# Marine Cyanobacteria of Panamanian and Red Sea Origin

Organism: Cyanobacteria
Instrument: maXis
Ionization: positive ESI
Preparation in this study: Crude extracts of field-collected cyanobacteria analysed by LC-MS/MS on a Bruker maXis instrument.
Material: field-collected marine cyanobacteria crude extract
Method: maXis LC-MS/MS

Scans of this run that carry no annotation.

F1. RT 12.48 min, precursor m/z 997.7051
140.1159 Th / 43
149.0980 Th / 48
284.1550 Th / 48
326.1738 Th / 87
327.1550 Th / 47
358.1937 Th / 43
533.3112 Th / 56
547.4332 Th / 64
549.4437 Th / 115
685.4598 Th / 153
686.4655 Th / 103
942.6291 Th / 54
993.6021 Th / 131
993.7297 Th / 44
994.5881 Th / 64
995.5443 Th / 44
995.6833 Th / 130
997.6953 Th / 1000

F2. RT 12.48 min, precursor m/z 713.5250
96.0891 Th / 74
121.0981 Th / 55
146.1181 Th / 67
164.0704 Th / 46
177.1707 Th / 69
201.1602 Th / 74
210.0766 Th / 65
261.0809 Th / 71
401.2475 Th / 78
424.3214 Th / 69
479.2759 Th / 74
498.3455 Th / 149
513.3334 Th / 85
555.3956 Th / 79
675.5144 Th / 66
709.5862 Th / 58
711.5155 Th / 125
713.5154 Th / 1000

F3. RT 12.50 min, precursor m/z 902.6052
287.1192 Th / 132
293.1684 Th / 112
303.1261 Th / 113
332.1258 Th / 104
349.1280 Th / 400
405.1805 Th / 100
406.1882 Th / 128
407.1974 Th / 125
423.2027 Th / 133
453.3954 Th / 183
651.4236 Th / 105
782.5419 Th / 102
842.5806 Th / 177
843.5789 Th / 149
845.5425 Th / 131
899.5972 Th / 319
900.5916 Th / 306
902.5944 Th / 1000

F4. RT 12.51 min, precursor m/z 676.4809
122.0956 Th / 16
149.0269 Th / 22
177.0793 Th / 22
183.1015 Th / 23
206.0820 Th / 23
339.0819 Th / 20
375.2580 Th / 18
516.3982 Th / 16
541.3995 Th / 15
557.4388 Th / 27
558.4510 Th / 17
672.5437 Th / 19
673.4963 Th / 22
673.6324 Th / 17
674.4497 Th / 22
674.5233 Th / 19
676.4755 Th / 1000

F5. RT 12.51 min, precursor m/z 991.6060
140.1082 Th / 387
149.0967 Th / 250
241.1990 Th / 184
246.1856 Th / 181
277.2117 Th / 184
282.1623 Th / 538
283.1691 Th / 206
284.1584 Th / 274
324.1705 Th / 1000
326.1734 Th / 347
393.1493 Th / 181
685.4668 Th / 496
802.4547 Th / 186
803.4717 Th / 272
987.6351 Th / 184
988.6311 Th / 668
989.6431 Th / 498
991.5946 Th / 954

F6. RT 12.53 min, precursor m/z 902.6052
140.1077 Th / 86
285.1140 Th / 100
286.1144 Th / 75
303.1217 Th / 73
313.1042 Th / 73
331.1139 Th / 134
342.1839 Th / 83
349.1279 Th / 273
350.1337 Th / 94
367.1375 Th / 149
388.1824 Th / 98
406.1875 Th / 105
842.5767 Th / 148
843.5864 Th / 72
845.5406 Th / 156
899.6119 Th / 120
900.5891 Th / 207
902.5982 Th / 1000

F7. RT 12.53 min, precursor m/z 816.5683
259.0965 Th / 165
260.0993 Th / 119
278.1055 Th / 104
283.1178 Th / 111
287.0917 Th / 126
305.1038 Th / 198
323.1120 Th / 377
539.2591 Th / 199
647.3791 Th / 150
704.4327 Th / 120
707.4026 Th / 100
756.5422 Th / 137
759.5056 Th / 160
760.5026 Th / 96
761.5085 Th / 143
813.5573 Th / 305
814.5563 Th / 381
816.5615 Th / 1000

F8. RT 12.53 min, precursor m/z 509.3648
135.1175 Th / 73
211.0802 Th / 81
250.2551 Th / 88
262.2547 Th / 247
263.2533 Th / 135
280.2699 Th / 76
285.1106 Th / 101
397.2317 Th / 131
398.2446 Th / 94
469.3298 Th / 428
470.3343 Th / 117
472.4744 Th / 83
490.4593 Th / 295
490.5192 Th / 80
491.4665 Th / 294
492.4821 Th / 78
507.2416 Th / 160
509.3600 Th / 1000

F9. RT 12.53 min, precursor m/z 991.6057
140.1095 Th / 428
149.0983 Th / 286
246.1883 Th / 312
282.1659 Th / 286
284.1603 Th / 362
295.2287 Th / 371
324.1742 Th / 929
325.1774 Th / 509
335.2229 Th / 554
375.1441 Th / 371
403.2269 Th / 277
432.2182 Th / 308
685.4637 Th / 1000
700.4345 Th / 388
986.6329 Th / 281
988.6331 Th / 933
989.6428 Th / 781
991.6050 Th / 447

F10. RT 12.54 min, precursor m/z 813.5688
259.0911 Th / 284
305.1046 Th / 160
323.1142 Th / 379
453.2407 Th / 143
532.2965 Th / 143
539.2642 Th / 218
626.4120 Th / 128
702.4470 Th / 134
704.4397 Th / 191
738.5348 Th / 147
753.5389 Th / 195
754.5279 Th / 204
756.5317 Th / 227
759.4990 Th / 130
810.5351 Th / 199
811.4986 Th / 136
811.6547 Th / 132
813.5670 Th / 1000

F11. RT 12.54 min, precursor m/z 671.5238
133.0852 Th / 132
158.1174 Th / 177
164.0706 Th / 391
177.1139 Th / 188
178.1221 Th / 199
347.2616 Th / 136
432.3465 Th / 117
535.4414 Th / 166
557.4542 Th / 158
620.3862 Th / 114
652.5425 Th / 153
654.4898 Th / 119
657.5649 Th / 134
668.4849 Th / 145
669.3477 Th / 177
669.4927 Th / 1000
669.5926 Th / 171
671.5154 Th / 587

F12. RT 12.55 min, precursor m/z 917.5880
469.3301 Th / 115
503.2456 Th / 201
521.2568 Th / 153
522.2599 Th / 93
552.2731 Th / 205
565.2463 Th / 286
566.2458 Th / 114
579.2611 Th / 741
580.2679 Th / 373
606.2501 Th / 153
607.2546 Th / 542
608.2565 Th / 291
639.2825 Th / 550
640.2881 Th / 225
885.5568 Th / 163
886.5597 Th / 157
915.6135 Th / 113
917.5801 Th / 1000

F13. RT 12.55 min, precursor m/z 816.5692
146.1220 Th / 179
259.1002 Th / 158
260.1033 Th / 100
277.1068 Th / 115
305.1020 Th / 407
323.1119 Th / 692
324.1144 Th / 129
362.1655 Th / 142
647.3776 Th / 205
700.4850 Th / 117
704.4393 Th / 117
756.5431 Th / 128
759.5080 Th / 255
760.5089 Th / 169
761.5082 Th / 109
813.5626 Th / 387
814.5580 Th / 598
816.5621 Th / 1000

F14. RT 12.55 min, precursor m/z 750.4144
146.1176 Th / 45
693.3480 Th / 47
709.3820 Th / 1000
710.3860 Th / 481
711.3801 Th / 423
712.3876 Th / 224
713.3757 Th / 57
747.5235 Th / 88
748.5180 Th / 62
748.5495 Th / 43

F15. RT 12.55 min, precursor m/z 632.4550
199.1525 Th / 33
336.1117 Th / 32
339.1888 Th / 34
378.1770 Th / 31
410.1945 Th / 48
495.4002 Th / 56
513.4162 Th / 65
514.4209 Th / 39
521.3118 Th / 86
522.3100 Th / 41
629.4178 Th / 87
629.4675 Th / 68
629.5101 Th / 38
629.5544 Th / 60
630.4235 Th / 39
630.4741 Th / 50
630.5665 Th / 31
632.4489 Th / 1000

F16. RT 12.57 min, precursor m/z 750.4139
693.3486 Th / 50
709.3793 Th / 1000
710.3815 Th / 511
711.3798 Th / 452
712.3765 Th / 253
713.3871 Th / 42

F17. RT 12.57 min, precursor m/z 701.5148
146.1228 Th / 70
324.1492 Th / 77
347.1878 Th / 79
376.1717 Th / 61
432.2470 Th / 63
436.2627 Th / 79
459.3215 Th / 150
460.3167 Th / 76
487.3147 Th / 81
488.3217 Th / 86
515.3849 Th / 71
589.3717 Th / 90
590.3822 Th / 93
698.5014 Th / 109
698.5891 Th / 80
698.9698 Th / 64
699.5029 Th / 89
701.5061 Th / 1000

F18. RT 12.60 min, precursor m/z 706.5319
262.1477 Th / 81
263.1478 Th / 68
306.1328 Th / 156
324.1415 Th / 69
370.1458 Th / 96
392.2794 Th / 110
419.2545 Th / 70
436.2614 Th / 85
438.2857 Th / 117
439.2865 Th / 71
482.2754 Th / 140
594.3965 Th / 146
595.4076 Th / 97
702.5094 Th / 136
703.4459 Th / 95
703.4977 Th / 166
704.5128 Th / 102
706.5248 Th / 1000

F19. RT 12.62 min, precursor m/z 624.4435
98.0612 Th / 76
109.1039 Th / 53
123.0808 Th / 63
140.1071 Th / 1000
141.1102 Th / 88
158.1200 Th / 91
311.2964 Th / 73
317.2056 Th / 154
342.1853 Th / 69
349.2003 Th / 111
360.1989 Th / 63
362.1879 Th / 73
537.2069 Th / 52
610.3994 Th / 49
621.4258 Th / 59
622.4002 Th / 100
622.4611 Th / 63
624.4494 Th / 54

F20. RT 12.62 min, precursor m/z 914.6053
354.1701 Th / 308
372.1768 Th / 203
503.2396 Th / 228
552.2734 Th / 523
553.2732 Th / 274
565.2435 Th / 403
579.2578 Th / 735
580.2662 Th / 385
581.2604 Th / 214
606.2450 Th / 230
607.2505 Th / 573
608.2553 Th / 295
639.2838 Th / 692
640.2797 Th / 613
855.5874 Th / 227
886.5516 Th / 280
911.5988 Th / 203
914.5944 Th / 1000

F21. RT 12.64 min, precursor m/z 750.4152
709.3789 Th / 1000
710.3834 Th / 441
711.3778 Th / 430
712.3813 Th / 192

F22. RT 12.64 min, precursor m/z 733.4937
189.0900 Th / 27
207.1007 Th / 48
217.0838 Th / 28
233.0827 Th / 35
235.0955 Th / 42
249.1093 Th / 26
261.0759 Th / 28
279.0864 Th / 118
297.0952 Th / 35
561.3378 Th / 35
618.4017 Th / 37
621.3586 Th / 50
622.3684 Th / 27
673.4628 Th / 105
674.4654 Th / 40
730.5248 Th / 40
731.5236 Th / 34
733.4850 Th / 1000

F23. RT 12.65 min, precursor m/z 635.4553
137.0567 Th / 32
227.1764 Th / 34
296.1927 Th / 61
360.2941 Th / 30
393.1924 Th / 36
409.1807 Th / 138
411.1980 Th / 63
467.2580 Th / 31
521.3073 Th / 141
522.3098 Th / 44
523.3238 Th / 284
524.3290 Th / 63
579.3867 Th / 33
632.2265 Th / 43
632.4359 Th / 62
633.4376 Th / 508
633.5999 Th / 70
635.4497 Th / 1000

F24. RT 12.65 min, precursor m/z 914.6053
122.0947 Th / 399
378.1885 Th / 593
418.1855 Th / 740
419.1913 Th / 393
503.2456 Th / 393
521.2502 Th / 432
565.2405 Th / 530
566.2463 Th / 344
579.2585 Th / 1000
580.2574 Th / 680
607.2562 Th / 814
608.2526 Th / 382
639.2791 Th / 874
640.2806 Th / 453
799.5480 Th / 355
854.5714 Th / 784
855.5844 Th / 486
885.5541 Th / 361

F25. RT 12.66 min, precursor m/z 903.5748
364.1688 Th / 175
503.2442 Th / 136
504.2420 Th / 142
537.2448 Th / 360
538.2533 Th / 471
540.2654 Th / 122
565.2419 Th / 451
566.2433 Th / 160
581.2687 Th / 150
582.2822 Th / 131
606.2381 Th / 126
607.2509 Th / 231
624.2471 Th / 116
625.2621 Th / 793
626.2681 Th / 242
900.5954 Th / 180
901.5681 Th / 235
903.5651 Th / 1000

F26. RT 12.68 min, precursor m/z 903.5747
369.3058 Th / 211
503.2391 Th / 344
521.2528 Th / 201
537.2471 Th / 612
538.2564 Th / 855
539.2623 Th / 341
565.2440 Th / 890
566.2455 Th / 288
581.2753 Th / 344
607.2506 Th / 470
608.2505 Th / 290
624.2613 Th / 282
625.2640 Th / 1000
626.2661 Th / 358
627.2613 Th / 235
886.5566 Th / 217
901.5349 Th / 311
901.5912 Th / 372

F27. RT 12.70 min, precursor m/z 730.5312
187.0736 Th / 217
207.1027 Th / 252
215.0659 Th / 168
217.0873 Th / 158
233.0810 Th / 156
239.0888 Th / 162
251.0962 Th / 136
261.0771 Th / 361
279.0873 Th / 1000
297.0947 Th / 214
335.1480 Th / 172
561.3422 Th / 268
618.4034 Th / 140
621.3595 Th / 243
622.3647 Th / 134
673.4622 Th / 301
728.5083 Th / 205
730.5214 Th / 760

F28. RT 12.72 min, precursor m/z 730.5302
187.0765 Th / 151
207.1031 Th / 136
219.0674 Th / 151
233.0824 Th / 274
235.0973 Th / 134
261.0763 Th / 238
279.0860 Th / 1000
297.0972 Th / 265
353.1622 Th / 174
361.2367 Th / 129
561.3400 Th / 507
618.4053 Th / 187
621.3522 Th / 312
673.4663 Th / 617
674.4659 Th / 183
675.4629 Th / 171
728.5015 Th / 236
730.5218 Th / 828

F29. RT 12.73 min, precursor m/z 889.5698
140.1100 Th / 100
146.1159 Th / 117
517.2230 Th / 96
533.2483 Th / 99
535.2339 Th / 130
539.2409 Th / 111
549.2535 Th / 216
550.2554 Th / 324
551.2599 Th / 125
567.2614 Th / 119
608.2628 Th / 150
609.2744 Th / 862
610.2736 Th / 409
611.2714 Th / 254
885.6468 Th / 103
887.5703 Th / 1000
887.6550 Th / 344
889.5621 Th / 458

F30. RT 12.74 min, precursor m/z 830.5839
260.1633 Th / 51
288.1600 Th / 103
295.1129 Th / 61
296.1298 Th / 52
302.1757 Th / 53
306.1691 Th / 59
328.1547 Th / 49
334.1634 Th / 179
355.0702 Th / 63
374.1586 Th / 110
656.3998 Th / 50
658.4304 Th / 92
768.5314 Th / 161
769.5491 Th / 75
770.5548 Th / 94
771.5603 Th / 59
828.5570 Th / 835
830.5722 Th / 1000

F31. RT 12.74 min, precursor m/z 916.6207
286.1828 Th / 81
321.1312 Th / 130
342.1709 Th / 84
360.1846 Th / 94
372.1797 Th / 68
378.1937 Th / 96
418.1848 Th / 99
552.2705 Th / 108
579.2631 Th / 130
607.2546 Th / 118
639.2808 Th / 74
854.5788 Th / 155
855.5853 Th / 112
856.5939 Th / 199
857.5923 Th / 138
913.6207 Th / 97
914.5969 Th / 844
916.6135 Th / 1000

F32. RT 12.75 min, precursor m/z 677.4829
146.0759 Th / 68
146.1190 Th / 663
147.0830 Th / 103
147.1203 Th / 61
181.1263 Th / 70
191.1100 Th / 73
216.0923 Th / 45
265.1619 Th / 66
373.3383 Th / 72
549.4733 Th / 69
551.3226 Th / 157
562.3521 Th / 89
673.7795 Th / 69
674.4557 Th / 140
674.4860 Th / 155
674.6499 Th / 54
675.5116 Th / 316
677.4773 Th / 1000

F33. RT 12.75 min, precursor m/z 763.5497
146.1153 Th / 81
147.0393 Th / 79
149.0635 Th / 64
157.0868 Th / 71
191.0743 Th / 72
318.1811 Th / 283
319.1795 Th / 118
468.3627 Th / 80
597.3088 Th / 75
647.4333 Th / 67
652.4143 Th / 69
709.3785 Th / 80
746.5471 Th / 89
747.5447 Th / 67
759.5931 Th / 110
760.5679 Th / 178
761.5216 Th / 145
763.5416 Th / 1000

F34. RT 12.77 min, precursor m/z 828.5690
260.1625 Th / 49
277.1056 Th / 59
288.1605 Th / 59
295.1203 Th / 80
328.1566 Th / 43
330.1679 Th / 47
334.1659 Th / 224
352.1739 Th / 48
374.1599 Th / 104
477.3214 Th / 45
656.4163 Th / 63
657.4171 Th / 42
659.4376 Th / 44
768.5353 Th / 119
769.5447 Th / 55
770.5489 Th / 125
771.5699 Th / 47
828.5616 Th / 1000

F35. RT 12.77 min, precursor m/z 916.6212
303.1224 Th / 63
314.1765 Th / 72
321.1342 Th / 149
332.1845 Th / 63
360.1802 Th / 79
378.1906 Th / 126
579.2594 Th / 85
580.2689 Th / 74
591.2637 Th / 70
639.2862 Th / 130
796.5728 Th / 74
854.5676 Th / 85
856.5894 Th / 98
857.5965 Th / 72
912.6387 Th / 94
913.6431 Th / 64
914.5995 Th / 493
916.6136 Th / 1000

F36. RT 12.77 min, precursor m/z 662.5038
336.1730 Th / 73
337.1752 Th / 118
338.1735 Th / 60
420.2335 Th / 89
420.3089 Th / 155
421.3051 Th / 62
438.2510 Th / 71
439.2648 Th / 59
448.3036 Th / 61
550.3713 Th / 178
551.3751 Th / 95
626.5712 Th / 59
647.6492 Th / 65
659.5234 Th / 68
660.4833 Th / 143
660.5450 Th / 142
660.5822 Th / 66
662.4965 Th / 1000

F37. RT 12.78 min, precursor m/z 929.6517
367.1805 Th / 88
451.2421 Th / 66
461.3033 Th / 65
564.3596 Th / 70
565.2805 Th / 111
566.2919 Th / 67
566.3522 Th / 89
605.4636 Th / 72
614.3578 Th / 66
653.3035 Th / 77
654.3676 Th / 92
757.5004 Th / 71
791.5624 Th / 78
848.6443 Th / 94
869.6180 Th / 290
870.6399 Th / 137
927.6116 Th / 66
929.6439 Th / 1000

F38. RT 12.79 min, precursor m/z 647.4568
165.0526 Th / 12
190.1234 Th / 17
193.0479 Th / 22
194.0495 Th / 12
211.0610 Th / 28
229.0710 Th / 18
304.1528 Th / 15
363.1729 Th / 23
405.1867 Th / 21
423.1992 Th / 60
424.2063 Th / 16
461.2573 Th / 17
475.3029 Th / 18
535.3248 Th / 194
536.3276 Th / 48
645.4938 Th / 22
645.5419 Th / 16
647.4521 Th / 1000

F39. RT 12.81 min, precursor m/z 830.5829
249.1139 Th / 51
277.1045 Th / 60
278.1095 Th / 50
288.1590 Th / 72
295.1172 Th / 258
334.1630 Th / 121
352.1732 Th / 79
374.1591 Th / 67
656.4102 Th / 71
658.4301 Th / 72
718.4477 Th / 58
768.5391 Th / 76
769.5408 Th / 62
770.5540 Th / 156
771.5452 Th / 75
772.5599 Th / 53
828.5582 Th / 477
830.5713 Th / 1000

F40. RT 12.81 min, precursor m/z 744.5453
118.1213 Th / 101
122.0947 Th / 146
233.0836 Th / 77
290.1367 Th / 65
308.1445 Th / 124
463.2244 Th / 66
518.2757 Th / 67
520.2839 Th / 134
630.3965 Th / 124
631.4055 Th / 65
632.4116 Th / 286
693.3560 Th / 87
709.3813 Th / 713
710.3821 Th / 68
741.6008 Th / 73
741.6842 Th / 84
742.5216 Th / 365
744.5367 Th / 1000

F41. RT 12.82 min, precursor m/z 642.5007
163.0732 Th / 280
179.0686 Th / 218
181.0501 Th / 762
182.0559 Th / 218
207.0636 Th / 316
235.0595 Th / 303
253.0702 Th / 566
309.1341 Th / 464
310.1347 Th / 258
327.1426 Th / 195
383.2068 Th / 482
384.2104 Th / 240
423.1988 Th / 456
439.2640 Th / 354
440.2700 Th / 365
495.3281 Th / 329
535.3212 Th / 1000
640.5599 Th / 256

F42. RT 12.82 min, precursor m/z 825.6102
288.1556 Th / 295
306.1715 Th / 463
332.1497 Th / 327
334.1650 Th / 729
335.1737 Th / 274
350.1552 Th / 372
352.1763 Th / 363
374.1585 Th / 599
486.3541 Th / 501
575.3569 Th / 289
656.4116 Th / 316
710.5292 Th / 463
716.4318 Th / 496
768.5376 Th / 1000
769.5397 Th / 313
770.5518 Th / 855
771.5445 Th / 372
823.5821 Th / 333

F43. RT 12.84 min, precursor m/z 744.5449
205.0861 Th / 210
233.0798 Th / 191
251.0923 Th / 810
252.0959 Th / 129
269.0994 Th / 262
308.1437 Th / 69
460.2625 Th / 84
575.3545 Th / 196
630.3938 Th / 90
632.4062 Th / 132
633.4156 Th / 70
635.3737 Th / 130
687.4771 Th / 184
688.4828 Th / 105
709.3763 Th / 463
740.7076 Th / 61
742.5208 Th / 573
744.5387 Th / 1000

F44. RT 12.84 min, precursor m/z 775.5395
146.1178 Th / 118
224.1294 Th / 36
421.1311 Th / 43
479.2011 Th / 65
551.3618 Th / 61
639.5035 Th / 61
663.4088 Th / 83
664.4068 Th / 78
665.4066 Th / 38
719.5670 Th / 54
771.5676 Th / 57
771.6349 Th / 52
772.5669 Th / 61
772.6120 Th / 101
773.4193 Th / 58
773.5372 Th / 172
773.6357 Th / 39
775.5331 Th / 1000

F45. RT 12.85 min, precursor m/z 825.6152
122.0947 Th / 196
242.1517 Th / 187
270.1463 Th / 204
286.1441 Th / 203
288.1607 Th / 313
304.1586 Th / 167
306.1674 Th / 227
316.1574 Th / 259
332.1460 Th / 218
334.1643 Th / 1000
352.1735 Th / 181
374.1579 Th / 303
658.4249 Th / 417
718.4489 Th / 196
768.5392 Th / 244
770.5533 Th / 985
771.5630 Th / 245
823.5587 Th / 237

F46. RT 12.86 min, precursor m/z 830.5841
242.1528 Th / 32
260.1649 Th / 39
277.1064 Th / 66
288.1579 Th / 73
295.1165 Th / 94
306.1713 Th / 43
334.1656 Th / 118
335.1649 Th / 44
352.1735 Th / 47
658.4258 Th / 104
710.5336 Th / 37
718.4469 Th / 44
768.5418 Th / 34
770.5554 Th / 158
771.5539 Th / 88
772.5457 Th / 37
828.5595 Th / 163
830.5753 Th / 1000

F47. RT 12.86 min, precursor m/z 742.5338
189.0922 Th / 111
205.0841 Th / 266
223.0950 Th / 103
233.0804 Th / 180
251.0921 Th / 1000
252.0951 Th / 75
269.1031 Th / 192
308.1488 Th / 126
463.2307 Th / 121
518.2713 Th / 93
575.3536 Th / 166
630.3965 Th / 243
631.4061 Th / 79
632.4067 Th / 88
633.4188 Th / 93
635.3752 Th / 122
684.5178 Th / 84
687.4816 Th / 238

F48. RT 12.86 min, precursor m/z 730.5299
146.1175 Th / 136
207.1053 Th / 144
233.0821 Th / 87
248.1295 Th / 98
252.0921 Th / 93
294.1340 Th / 410
391.2799 Th / 184
417.2946 Th / 89
477.3145 Th / 333
488.3879 Th / 84
589.4482 Th / 91
617.3789 Th / 79
666.5359 Th / 87
713.6638 Th / 104
715.6071 Th / 82
727.5654 Th / 192
728.5100 Th / 151
730.5221 Th / 1000

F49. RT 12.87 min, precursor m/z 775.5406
146.1138 Th / 238
147.1200 Th / 72
247.1186 Th / 62
275.1806 Th / 65
391.2784 Th / 54
434.2698 Th / 53
460.3056 Th / 66
638.2426 Th / 66
663.4058 Th / 165
663.5377 Th / 58
664.4118 Th / 125
771.5851 Th / 78
772.5974 Th / 77
772.7593 Th / 57
773.3989 Th / 63
773.5688 Th / 168
773.6369 Th / 73
775.5333 Th / 1000

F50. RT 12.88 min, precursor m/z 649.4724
149.0592 Th / 83
167.0704 Th / 57
177.0572 Th / 41
195.0654 Th / 89
213.0761 Th / 318
305.1721 Th / 79
365.1925 Th / 49
423.1985 Th / 92
477.3181 Th / 153
478.3209 Th / 50
535.3252 Th / 117
536.3304 Th / 63
537.3405 Th / 155
538.3439 Th / 49
589.4426 Th / 138
590.4481 Th / 60
647.4495 Th / 511
649.4658 Th / 1000

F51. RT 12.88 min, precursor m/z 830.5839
259.0982 Th / 49
260.1624 Th / 34
270.1494 Th / 35
277.1080 Th / 174
288.1605 Th / 60
295.1186 Th / 77
334.1651 Th / 89
335.1663 Th / 46
337.1249 Th / 43
352.1786 Th / 35
355.0687 Th / 34
546.3062 Th / 35
658.4258 Th / 55
710.5305 Th / 35
770.5511 Th / 138
828.5551 Th / 126
828.6328 Th / 69
830.5741 Th / 1000

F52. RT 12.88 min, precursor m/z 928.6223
298.1832 Th / 79
344.1880 Th / 172
372.1828 Th / 74
390.1917 Th / 96
499.2439 Th / 56
565.2803 Th / 294
566.2852 Th / 136
567.2936 Th / 77
653.3004 Th / 124
799.5506 Th / 70
809.5829 Th / 80
844.5915 Th / 77
868.5902 Th / 170
869.5898 Th / 93
925.5421 Th / 103
925.6429 Th / 67
926.6396 Th / 72
928.6118 Th / 1000

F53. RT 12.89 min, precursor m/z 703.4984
97.1035 Th / 61
340.2495 Th / 33
445.2996 Th / 51
577.3492 Th / 57
603.5482 Th / 35
688.4702 Th / 38
689.7468 Th / 51
699.5233 Th / 61
701.2143 Th / 35
701.4579 Th / 80
701.4982 Th / 99
701.5414 Th / 117
703.4896 Th / 1000

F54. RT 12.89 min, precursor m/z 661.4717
111.0445 Th / 183
153.0549 Th / 79
205.0956 Th / 95
244.1289 Th / 62
251.0981 Th / 64
269.1049 Th / 80
308.1492 Th / 111
381.2281 Th / 72
392.3130 Th / 133
484.3309 Th / 83
489.3182 Th / 64
549.3524 Th / 137
564.9791 Th / 82
658.3420 Th / 82
658.4932 Th / 241
658.5984 Th / 97
659.4966 Th / 248
661.4662 Th / 1000

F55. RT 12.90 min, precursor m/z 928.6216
280.1738 Th / 64
326.1741 Th / 97
344.1845 Th / 139
345.1899 Th / 60
354.1680 Th / 65
372.1795 Th / 126
373.1881 Th / 81
390.1904 Th / 224
521.2540 Th / 81
565.2817 Th / 313
566.2864 Th / 188
567.2881 Th / 53
756.4641 Th / 72
799.5507 Th / 49
808.5660 Th / 53
868.5893 Th / 144
869.6005 Th / 114
928.6098 Th / 1000

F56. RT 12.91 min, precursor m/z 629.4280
159.0921 Th / 39
165.0875 Th / 29
189.0907 Th / 32
211.0582 Th / 54
213.0739 Th / 61
250.1214 Th / 38
319.2241 Th / 111
343.2015 Th / 29
349.1859 Th / 62
351.2141 Th / 27
437.2629 Th / 32
587.5123 Th / 30
626.4732 Th / 69
627.4239 Th / 74
627.4671 Th / 84
627.5102 Th / 55
627.5533 Th / 41
629.4215 Th / 1000

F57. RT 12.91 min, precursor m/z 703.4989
147.1392 Th / 76
175.0545 Th / 53
233.1230 Th / 57
250.1477 Th / 99
337.2729 Th / 59
489.8437 Th / 79
521.4094 Th / 79
621.4791 Th / 63
699.4286 Th / 52
699.4964 Th / 63
700.5109 Th / 147
700.6326 Th / 109
701.3981 Th / 87
701.5089 Th / 370
701.9161 Th / 61
703.4924 Th / 1000

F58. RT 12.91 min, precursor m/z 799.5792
173.0793 Th / 29
232.1346 Th / 26
460.3301 Th / 27
501.4796 Th / 35
777.6779 Th / 38
795.5966 Th / 36
795.6368 Th / 30
796.5247 Th / 30
796.5757 Th / 36
796.6483 Th / 42
797.4839 Th / 38
797.5321 Th / 60
797.5750 Th / 23
799.5689 Th / 1000

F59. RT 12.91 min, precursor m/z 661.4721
207.0710 Th / 76
232.8177 Th / 73
251.0900 Th / 54
269.1039 Th / 102
308.1517 Th / 78
377.1931 Th / 96
393.3154 Th / 70
438.2352 Th / 72
489.3086 Th / 102
490.3192 Th / 85
495.3789 Th / 77
549.3387 Th / 70
550.3368 Th / 82
647.7081 Th / 70
658.5410 Th / 100
659.4716 Th / 157
659.5518 Th / 115
661.4660 Th / 1000

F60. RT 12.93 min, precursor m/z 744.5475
187.0752 Th / 156
205.0856 Th / 213
223.0972 Th / 116
233.0807 Th / 427
251.0920 Th / 1000
269.1025 Th / 781
270.1045 Th / 83
308.1487 Th / 152
463.2301 Th / 97
515.3334 Th / 127
572.3927 Th / 126
575.3540 Th / 275
627.4603 Th / 110
684.5149 Th / 227
685.5193 Th / 79
687.4794 Th / 414
742.5204 Th / 134
744.5372 Th / 775

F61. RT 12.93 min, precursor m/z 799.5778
122.0950 Th / 28
146.1201 Th / 23
147.1232 Th / 28
269.0992 Th / 45
308.2665 Th / 23
478.3218 Th / 28
550.4000 Th / 39
594.4064 Th / 25
795.6042 Th / 41
796.5560 Th / 36
797.4894 Th / 24
797.5494 Th / 49
797.6184 Th / 23
799.5678 Th / 1000

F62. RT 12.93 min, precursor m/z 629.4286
107.0919 Th / 84
167.0738 Th / 88
211.0664 Th / 43
213.0810 Th / 62
319.2244 Th / 95
349.1953 Th / 60
531.3309 Th / 143
587.3839 Th / 66
587.4495 Th / 48
611.4153 Th / 55
626.3159 Th / 51
626.4857 Th / 44
626.5643 Th / 71
627.3109 Th / 129
627.4728 Th / 132
627.5436 Th / 92
629.4204 Th / 1000

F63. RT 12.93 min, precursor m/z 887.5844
521.2631 Th / 108
531.2368 Th / 136
548.2609 Th / 259
549.2675 Th / 584
550.2625 Th / 195
565.2488 Th / 83
591.2531 Th / 90
607.2520 Th / 158
608.2793 Th / 332
609.2710 Th / 606
610.2754 Th / 253
775.5274 Th / 134
776.5289 Th / 81
827.5701 Th / 166
828.5587 Th / 125
829.5757 Th / 97
885.5507 Th / 194
887.5765 Th / 1000

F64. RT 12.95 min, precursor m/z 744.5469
205.0858 Th / 103
233.0819 Th / 182
251.0922 Th / 594
252.0923 Th / 72
262.1437 Th / 111
269.1010 Th / 437
290.1394 Th / 64
308.1503 Th / 107
572.3922 Th / 171
575.3547 Th / 132
632.4117 Th / 118
635.3700 Th / 82
684.5129 Th / 179
685.5183 Th / 113
687.4768 Th / 198
688.4813 Th / 66
742.5226 Th / 129
744.5366 Th / 1000

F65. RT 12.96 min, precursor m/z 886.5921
140.1116 Th / 100
532.2402 Th / 109
548.2630 Th / 341
549.2672 Th / 586
550.2606 Th / 90
551.2581 Th / 94
577.2430 Th / 100
592.2516 Th / 91
608.2875 Th / 475
609.2698 Th / 620
610.2780 Th / 158
827.5625 Th / 340
828.5682 Th / 252
829.5634 Th / 111
883.6319 Th / 84
884.5240 Th / 95
884.6067 Th / 113
886.5804 Th / 1000

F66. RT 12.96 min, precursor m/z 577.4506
133.0984 Th / 65
237.1432 Th / 66
239.1560 Th / 49
251.2353 Th / 42
253.1512 Th / 47
295.1889 Th / 161
296.1845 Th / 55
301.7153 Th / 53
535.3794 Th / 52
560.5085 Th / 40
561.5023 Th / 44
574.4819 Th / 64
575.4235 Th / 117
575.4813 Th / 95
577.4427 Th / 1000

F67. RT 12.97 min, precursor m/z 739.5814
233.0806 Th / 308
234.1491 Th / 315
244.1334 Th / 723
251.0916 Th / 470
262.1444 Th / 875
266.1350 Th / 349
269.0998 Th / 427
290.1394 Th / 389
308.1486 Th / 1000
460.2680 Th / 499
550.4100 Th / 427
572.3878 Th / 667
575.4341 Th / 408
576.4128 Th / 299
630.3963 Th / 614
632.4120 Th / 723
683.5110 Th / 324
684.5078 Th / 997

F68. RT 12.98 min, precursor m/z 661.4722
179.0683 Th / 38
207.0631 Th / 35
225.0751 Th / 76
325.0860 Th / 22
377.1989 Th / 46
419.2010 Th / 28
437.2129 Th / 85
438.2159 Th / 30
439.2115 Th / 20
489.3124 Th / 43
490.3229 Th / 23
549.3379 Th / 164
550.3403 Th / 38
551.3446 Th / 19
601.4371 Th / 24
658.5059 Th / 20
659.4426 Th / 42
661.4628 Th / 1000

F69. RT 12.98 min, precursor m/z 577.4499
115.0405 Th / 48
121.1063 Th / 47
146.1154 Th / 56
205.1693 Th / 32
237.1406 Th / 110
247.1449 Th / 49
253.1350 Th / 36
271.1632 Th / 48
295.1860 Th / 344
303.2438 Th / 70
311.1767 Th / 44
535.4025 Th / 92
574.3548 Th / 32
574.4421 Th / 36
575.4000 Th / 129
575.5192 Th / 122
577.4427 Th / 1000

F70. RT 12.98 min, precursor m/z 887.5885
503.2339 Th / 138
548.2606 Th / 559
549.2681 Th / 841
550.2655 Th / 476
559.2327 Th / 182
560.2274 Th / 187
591.2520 Th / 161
607.2524 Th / 298
608.2863 Th / 1000
609.2679 Th / 927
610.2682 Th / 625
611.2728 Th / 147
775.5867 Th / 130
827.5739 Th / 533
828.5702 Th / 151
829.5756 Th / 205
885.5533 Th / 207
885.6677 Th / 207

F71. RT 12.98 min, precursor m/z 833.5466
159.0441 Th / 113
249.1097 Th / 149
259.0953 Th / 188
272.1632 Th / 99
277.1073 Th / 351
278.1084 Th / 147
295.1185 Th / 255
296.1191 Th / 95
306.1635 Th / 149
318.1679 Th / 202
334.1643 Th / 199
346.1615 Th / 139
364.1742 Th / 144
476.2993 Th / 90
829.5871 Th / 228
830.5775 Th / 656
831.5737 Th / 345
833.5414 Th / 1000

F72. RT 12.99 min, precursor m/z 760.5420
146.1190 Th / 87
344.2312 Th / 86
346.1700 Th / 124
355.0691 Th / 111
358.2224 Th / 84
359.0309 Th / 113
399.2094 Th / 97
427.3696 Th / 84
549.3914 Th / 159
645.4438 Th / 101
648.4034 Th / 164
649.3866 Th / 96
756.5431 Th / 167
757.0403 Th / 117
757.5675 Th / 226
758.2108 Th / 239
758.5643 Th / 206
760.5318 Th / 1000

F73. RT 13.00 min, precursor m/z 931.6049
344.1874 Th / 170
451.2355 Th / 82
565.2816 Th / 703
566.2828 Th / 525
567.2990 Th / 182
568.2967 Th / 88
587.2217 Th / 123
607.2529 Th / 99
653.2927 Th / 152
654.2989 Th / 168
844.5886 Th / 184
868.5947 Th / 110
869.6161 Th / 146
870.6227 Th / 101
928.6151 Th / 632
929.6326 Th / 687
929.7233 Th / 86
931.5919 Th / 1000

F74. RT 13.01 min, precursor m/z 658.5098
151.0771 Th / 96
161.0595 Th / 98
179.0701 Th / 237
197.0815 Th / 123
207.0661 Th / 248
225.0761 Th / 1000
226.0788 Th / 78
377.1911 Th / 205
437.2135 Th / 252
467.3387 Th / 119
489.3195 Th / 335
490.3212 Th / 71
546.3724 Th / 108
549.3411 Th / 740
550.3417 Th / 108
601.4448 Th / 212
656.4832 Th / 257
658.5008 Th / 379
